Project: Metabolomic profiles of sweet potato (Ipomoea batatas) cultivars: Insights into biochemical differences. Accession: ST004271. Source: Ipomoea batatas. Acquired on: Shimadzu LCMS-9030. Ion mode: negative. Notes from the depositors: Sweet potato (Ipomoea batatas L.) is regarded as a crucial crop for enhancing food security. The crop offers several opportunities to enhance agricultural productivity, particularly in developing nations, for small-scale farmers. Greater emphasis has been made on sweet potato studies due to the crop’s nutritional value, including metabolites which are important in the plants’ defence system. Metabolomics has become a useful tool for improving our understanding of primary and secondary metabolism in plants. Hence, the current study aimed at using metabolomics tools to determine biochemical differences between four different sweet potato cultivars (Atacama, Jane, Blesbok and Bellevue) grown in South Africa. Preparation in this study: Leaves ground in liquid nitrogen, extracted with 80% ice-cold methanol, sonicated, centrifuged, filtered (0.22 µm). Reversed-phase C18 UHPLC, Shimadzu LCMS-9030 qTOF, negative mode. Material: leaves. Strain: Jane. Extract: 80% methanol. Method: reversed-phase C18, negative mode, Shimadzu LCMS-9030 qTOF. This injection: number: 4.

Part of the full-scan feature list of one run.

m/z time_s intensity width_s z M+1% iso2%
643.241 270 1.4e3 6 - - -
481.205 270 1.3e3 7 - - -
533.298 270 2.5e3 7 - - -
749.342 270 2.2e3 11 - - -
581.227 270 1.9e3 4 - - -
871.456 270 1.7e3 5 - - -
383.139 270 1.4e3 5 - - -
509.237 270 1.3e3 9 - - -
815.392 270 1.3e3 6 - - -
569.171 270 1.2e3 5 - - -
390.193 270 4.5e3 5 - - -
423.068 270 2.5e3 5 1 35 -
515.246 270 2.2e3 2 - - -
419.229 270 2.1e3 5 - - -
627.260 270 1.3e3 8 2 68 -
453.083 270 1.3e3 7 - - -
444.233 270 1.2e3 8 - - -
600.280 270 3.1e3 5 - - -
422.074 270 1.9e3 5 - - -
405.203 270 1.4e3 5 - - -
887.427 271 1.8e3 6 1 56 -
459.261 271 1.5e3 5 - - -
499.160 271 1.5e3 6 - - -
546.231 271 1.2e3 4 - - -
905.426 271 2.0e3 5 1 52 -
362.191 271 1.7e3 5 - - -
825.299 271 3.8e3 14 1 49 -
491.287 271 2.2e3 7 - - -
469.172 271 2.1e3 5 - - -
665.320 271 1.7e3 4 - - -
803.372 271 1.5e3 4 - - -
467.187 271 2.7e3 6 - - -
631.335 271 1.4e3 6 1 45 -
391.196 271 1.3e3 6 - - -
443.229 272 4.1e3 9 - - -
209.095 272 1.7e3 6 - - -
659.237 272 1.5e3 14 - - -
581.221 272 1.5e3 2 - - -
425.181 272 1.4e3 6 - - -
447.254 272 1.3e3 2 - - -
